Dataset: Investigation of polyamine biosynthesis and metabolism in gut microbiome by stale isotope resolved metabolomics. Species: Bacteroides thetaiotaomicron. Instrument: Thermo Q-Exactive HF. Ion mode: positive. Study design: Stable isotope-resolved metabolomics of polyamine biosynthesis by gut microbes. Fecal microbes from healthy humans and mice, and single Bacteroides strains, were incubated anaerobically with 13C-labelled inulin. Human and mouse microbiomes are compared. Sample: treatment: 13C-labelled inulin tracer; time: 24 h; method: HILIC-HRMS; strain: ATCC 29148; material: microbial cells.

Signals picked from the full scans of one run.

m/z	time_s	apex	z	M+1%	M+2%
604.2975	128	5.2e5	-	-	-
508.2517	128	5.0e5	-	-	-
393.2230	128	4.9e5	-	-	-
239.1137	128	4.9e5	-	-	-
417.2332	128	4.9e5	-	-	-
267.1336	128	4.8e5	-	-	-
263.1731	128	4.8e5	-	-	-
401.2025	128	4.7e5	-	-	-
331.1967	128	4.7e5	-	-	-
447.2445	128	4.4e5	-	-	-
389.2388	128	4.4e5	-	-	-
381.1865	128	4.4e5	-	-	-
368.2290	128	4.3e5	-	-	-
525.3388	128	4.3e5	-	-	-
411.2597	128	4.3e5	-	-	-
300.1909	128	4.2e5	-	-	-
430.2291	128	4.2e5	-	-	-
207.0796	128	4.2e5	-	-	-
440.2500	128	4.0e5	-	-	-
446.2250	128	4.0e5	-	-	-
674.3501	128	4.0e5	1	41	-
387.1867	128	3.9e5	-	-	-
527.2829	128	3.9e5	-	-	-
526.2617	128	3.9e5	-	-	-
358.1608	128	3.8e5	-	-	-
276.1442	128	3.8e5	-	-	-
234.1335	128	3.8e5	-	-	-
395.2028	128	3.8e5	-	-	-
501.2666	128	3.7e5	-	-	-
440.2136	128	3.7e5	-	-	-
514.2864	128	3.7e5	-	-	-
582.3244	128	3.6e5	-	-	-
433.2652	128	3.6e5	-	-	-
472.2752	128	3.4e5	-	-	-
380.1926	128	3.3e5	-	-	-
486.2555	128	3.3e5	-	-	-
394.1965	128	3.3e5	-	-	-
458.2238	128	3.2e5	-	-	-
402.2338	128	3.2e5	-	-	-
433.2279	128	3.2e5	-	-	-
371.1919	128	3.2e5	-	-	-
312.1661	128	3.1e5	-	-	-
427.2537	128	3.0e5	-	-	-
358.1966	128	3.0e5	-	-	-
553.2611	128	2.9e5	-	-	-
550.2504	128	2.9e5	-	-	-
403.2544	128	2.9e5	-	-	-
356.1921	128	2.9e5	-	-	-
304.8705	128	2.9e5	-	-	-
284.1238	128	2.8e5	-	-	-
372.1756	128	2.8e5	-	-	-
379.2065	128	2.8e5	2	74	-
371.2282	128	2.8e5	-	-	-
412.2182	128	2.7e5	-	-	-
273.1441	128	2.7e5	-	-	-
183.6103	128	2.7e5	-	-	-
569.2926	128	2.6e5	-	-	-
157.0971	128	2.6e5	-	-	-
275.1599	128	2.6e5	-	-	-
700.3493	128	2.6e5	-	-	-
388.1818	128	2.5e5	-	-	-
239.1486	128	2.5e5	-	-	-
413.2019	128	2.5e5	-	-	-
192.0688	128	2.4e5	-	-	-
456.2810	128	2.4e5	-	-	-
417.1973	128	2.4e5	-	-	-
441.2340	128	2.4e5	-	-	-
614.3502	128	2.3e5	-	-	-
470.2606	128	2.3e5	-	-	-
445.1921	128	2.3e5	-	-	-
730.3586	128	2.2e5	-	-	-
341.1815	128	2.2e5	-	-	-
457.2652	128	2.2e5	-	-	-
432.2096	128	2.2e5	-	-	-
451.2180	129	1.7e6	1	29	-
286.1393	129	1.7e6	1	15	-
421.2075	129	1.5e6	1	33	-
414.2341	129	1.5e6	1	18	-
375.1873	129	1.3e6	1	30	16
332.2175	129	1.2e6	-	-	-
317.1813	129	1.2e6	1	14	-
334.1603	129	1.2e6	1	13	-
332.1812	129	1.1e6	-	-	-
328.1388	129	1.1e6	1	23	-
444.2445	129	1.1e6	-	-	-
277.1178	129	9.8e5	-	-	-
372.1872	129	9.3e5	-	-	-
276.1551	129	8.9e5	-	-	-
357.1763	129	8.3e5	-	-	-
347.1916	129	8.3e5	-	-	-
469.2400	129	8.3e5	-	-	-
375.2231	129	7.8e5	-	-	-
563.2608	129	7.6e5	1	28	-
303.1659	129	7.5e5	-	-	-
343.1607	129	7.4e5	-	-	-
389.2022	129	6.7e5	-	-	-
294.1445	129	6.6e5	-	-	-
361.1713	129	6.5e5	-	-	-
428.2491	129	6.5e5	-	-	-
290.1343	129	6.3e5	-	-	-
374.6881	129	6.2e5	-	-	-
414.1978	129	5.8e5	-	-	-
333.1555	129	5.7e5	-	-	-
576.3024	129	5.6e5	2	63	-
220.1177	129	5.5e5	-	-	-
378.2017	129	5.4e5	-	-	-
497.2707	129	5.3e5	-	-	-
330.2019	129	5.3e5	-	-	-
259.1286	129	5.3e5	-	-	-
405.1975	129	5.1e5	-	-	-
355.1606	129	4.8e5	-	-	-
442.2654	129	4.7e5	-	-	-
391.1819	129	4.5e5	-	-	-
556.3084	129	4.4e5	-	-	-
419.2129	129	4.1e5	-	-	-
288.1550	129	4.1e5	-	-	-
242.1132	129	4.1e5	-	-	-
306.1660	129	4.1e5	-	-	-
318.2019	129	4.0e5	-	-	-
347.1555	129	3.8e5	-	-	-
331.1601	129	3.8e5	-	-	-
174.1123	129	3.8e5	-	-	-
262.1395	129	3.7e5	-	-	-
612.2980	129	3.7e5	-	-	-
542.2571	129	3.7e5	-	-	-
511.2508	129	3.6e5	-	-	-
280.1289	129	3.5e5	-	-	-
587.2634	129	3.4e5	-	-	-
446.2592	129	3.3e5	-	-	-
431.2130	129	3.2e5	-	-	-
499.2518	129	3.1e5	-	-	-
333.1761	129	3.1e5	-	-	-
402.1979	129	3.1e5	-	-	-
183.1127	129	2.9e5	-	-	-
426.2008	129	2.8e5	-	-	-
317.1337	129	2.8e5	-	-	-
453.2450	129	2.8e5	-	-	-
543.2765	129	2.7e5	-	-	-
654.3442	129	2.7e5	-	-	-
511.2868	129	2.7e5	-	-	-
258.1446	129	2.6e5	-	-	-
446.2425	129	2.6e5	-	-	-
267.1448	129	2.6e5	-	-	-
383.2281	129	2.6e5	-	-	-
197.0919	129	2.6e5	-	-	-
320.1446	129	2.5e5	-	-	-
340.1862	129	2.5e5	-	-	-
524.2460	129	2.5e5	-	-	-
435.2235	129	2.5e5	-	-	-
232.1180	129	2.5e5	-	-	-
218.1022	129	2.4e5	-	-	-
342.2019	129	2.4e5	-	-	-
359.1556	129	2.3e5	-	-	-
529.2973	129	2.3e5	-	-	-
390.1977	129	2.3e5	-	-	-
683.3711	129	2.3e5	-	-	-
456.2450	129	2.2e5	-	-	-
293.1605	129	2.2e5	-	-	-
278.1343	129	2.2e5	-	-	-
282.1339	129	1.1e6	-	-	-
315.1655	129	6.6e5	-	-	-
281.1128	129	5.1e5	-	-	-
398.2024	129	3.7e5	-	-	-
293.1128	129	3.6e5	-	-	-
192.1056	129	2.9e5	-	-	-
319.1604	129	2.4e5	-	-	-
326.1706	129	2.3e5	-	-	-
253.1291	130	6.0e5	-	-	-
337.6785	130	5.9e5	2	58	-
213.0868	130	5.8e5	-	-	-
544.7716	130	5.1e5	2	64	-
575.2816	130	3.9e5	-	-	-
428.2134	130	2.6e5	-	-	-
522.2555	130	2.4e5	-	-	-
401.2390	130	2.2e5	-	-	-
317.1454	130	2.2e5	-	-	-
332.6577	131	8.0e5	-	-	-
504.2623	131	6.2e5	-	-	-
525.2660	131	4.1e5	-	-	-
345.1751	131	3.5e5	-	-	-
312.1105	131	2.5e5	-	-	-
233.1130	131	1.1e6	-	-	-
267.1084	131	6.8e5	-	-	-
248.1238	131	6.7e5	-	-	-
289.1503	131	3.8e5	-	-	-
302.1342	131	2.9e5	-	-	-
580.2715	131	2.4e5	-	-	-
231.0973	132	1.2e6	-	-	-
282.6356	132	4.3e5	-	-	-
228.1164	132	3.6e5	-	-	-
430.1927	132	3.5e5	-	-	-
376.1712	132	3.5e5	-	-	-
185.0974	132	2.4e5	-	-	-
202.0900	132	2.4e5	-	-	-
306.1446	133	3.6e5	-	-	-
504.7621	133	3.5e5	-	-	-
223.6250	133	3.5e5	-	-	-
201.0868	134	2.8e6	-	-	-
191.1024	134	1.1e6	-	-	-
280.1385	134	9.4e5	-	-	-
